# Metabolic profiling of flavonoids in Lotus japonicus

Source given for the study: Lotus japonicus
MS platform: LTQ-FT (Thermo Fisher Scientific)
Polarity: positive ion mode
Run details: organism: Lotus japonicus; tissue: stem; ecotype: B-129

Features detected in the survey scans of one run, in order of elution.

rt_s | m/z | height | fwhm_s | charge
3015 | 271.1893 | 7.3e4 | 6 | -
3015 | 284.1119 | 6.7e4 | 10 | -
3015 | 501.3794 | 3.2e4 | 20 | -
3015 | 287.1632 | 2.4e4 | 17 | -
3015 | 336.0396 | 2.3e4 | 17 | -
3016 | 260.1141 | 1.1e5 | 20 | 1
3016 | 471.3683 | 4.7e4 | 16 | 1
3016 | 282.0961 | 4.5e4 | 11 | -
3016 | 300.0859 | 3.5e4 | 17 | -
3016 | 515.3952 | 3.2e4 | 15 | -
3016 | 661.4911 | 3.0e4 | 21 | -
3016 | 298.0703 | 2.8e4 | 16 | -
3016 | 545.3847 | 2.7e4 | 17 | -
3016 | 661.4699 | 2.7e4 | 16 | -
3016 | 589.4117 | 2.3e4 | 18 | -
3016 | 810.9230 | 3.6e4 | 20 | -
3016 | 691.4812 | 3.5e4 | 19 | 1
3016 | 735.5070 | 2.2e4 | 19 | -
3016 | 835.6184 | 2.1e4 | 14 | -
3017 | 645.4956 | 5.0e4 | 19 | 1
3017 | 610.2885 | 4.7e4 | 20 | 1
3017 | 1123.6865 | 3.6e4 | 7 | -
3017 | 267.1450 | 3.2e4 | 13 | -
3017 | 647.4535 | 2.9e4 | 11 | 1
3017 | 534.0853 | 2.5e4 | 15 | -
3017 | 1101.7024 | 2.1e4 | 12 | -
3019 | 603.4485 | 2.7e4 | 19 | 1
3021 | 308.0022 | 6.9e4 | 12 | -
3021 | 282.2807 | 2.9e4 | 9 | -
3023 | 380.0350 | 9.7e4 | 6 | -
3023 | 334.1879 | 3.6e4 | 15 | -
3023 | 267.1451 | 3.1e4 | 21 | -
3023 | 338.0398 | 2.1e4 | 16 | -
3024 | 309.9993 | 5.8e4 | 14 | 1
3024 | 282.0963 | 3.3e4 | 4 | -
3052 | 309.9989 | 4.5e4 | 7 | -
3056 | 308.0015 | 4.2e4 | 9 | 1
3057 | 260.1141 | 4.4e4 | 14 | 1
3057 | 540.6161 | 2.4e4 | 16 | 3
3061 | 380.0342 | 4.7e4 | 14 | -
3062 | 308.0021 | 8.0e4 | 14 | -
3062 | 309.9991 | 7.7e4 | 11 | -
3062 | 482.9837 | 7.1e4 | 7 | -
3062 | 311.9962 | 2.3e4 | 15 | -
3063 | 478.9888 | 9.8e4 | 9 | -
3064 | 815.9970 | 2.9e4 | 9 | -
3066 | 378.0437 | 1.4e5 | 8 | -
3066 | 310.0041 | 5.7e4 | 9 | -
3066 | 380.0426 | 4.2e4 | 6 | -
3070 | 308.0030 | 1.0e5 | 7 | 1
3075 | 308.0019 | 1.1e5 | 12 | -
3077 | 311.9960 | 2.9e4 | 5 | 1
3079 | 676.1328 | 3.3e4 | 15 | -
3080 | 532.2817 | 3.2e4 | 21 | -
3081 | 818.9887 | 1.4e5 | 15 | 1
3081 | 376.0402 | 1.3e5 | 16 | -
3081 | 812.9967 | 1.0e5 | 14 | 1
3081 | 609.2693 | 2.7e4 | 16 | -
3081 | 260.1141 | 2.5e4 | 12 | -
3082 | 811.9243 | 3.9e4 | 20 | -
3082 | 479.9926 | 3.4e4 | 20 | -
3083 | 674.1352 | 6.6e4 | 16 | -
3084 | 308.0030 | 1.2e5 | 4 | -
3089 | 1101.7006 | 1.1e5 | 18 | 1
3089 | 820.9796 | 4.1e4 | 7 | -
3089 | 1123.6821 | 2.5e4 | 10 | 1
3089 | 814.9641 | 2.3e4 | 9 | 1
3090 | 815.9924 | 7.0e4 | 7 | -
3090 | 816.9614 | 3.0e4 | 8 | -
3093 | 309.9990 | 9.0e4 | 7 | -
3094 | 482.9834 | 1.4e5 | 7 | -
3094 | 376.0397 | 8.5e4 | 10 | 1
3094 | 311.9960 | 2.9e4 | 5 | -
3095 | 821.0051 | 3.9e4 | 8 | -
3095 | 820.0109 | 3.7e4 | 7 | -
3096 | 811.9246 | 4.2e4 | 9 | -
3099 | 533.2860 | 4.4e4 | 12 | -
3100 | 810.3919 | 2.6e4 | 22 | -
3101 | 924.9186 | 2.5e4 | 12 | -
3102 | 531.2855 | 1.1e5 | 12 | -
3106 | 309.9988 | 9.8e4 | 4 | -
3106 | 376.0395 | 8.5e4 | 6 | -
3106 | 814.9638 | 2.2e4 | 8 | -
3106 | 810.8936 | 2.1e4 | 5 | -
3107 | 820.9856 | 5.2e4 | 16 | -
3108 | 308.0025 | 1.1e5 | 11 | -
3108 | 311.9967 | 3.7e4 | 6 | -
3108 | 611.2921 | 3.3e4 | 8 | -
3109 | 378.0377 | 9.7e4 | 11 | -
3109 | 376.0406 | 9.4e4 | 13 | -
3109 | 380.0349 | 2.8e4 | 8 | -
3109 | 540.6178 | 2.2e4 | 5 | 3
3110 | 480.9784 | 2.4e4 | 10 | -
3111 | 810.3883 | 2.5e4 | 4 | -
3111 | 816.9579 | 2.4e4 | 4 | -
3114 | 814.9649 | 2.1e4 | 6 | -
3117 | 811.4247 | 1.5e5 | 32 | -
3117 | 531.2792 | 1.2e5 | 10 | -
3117 | 309.9995 | 1.1e5 | 16 | 1
3117 | 378.0377 | 9.8e4 | 19 | -
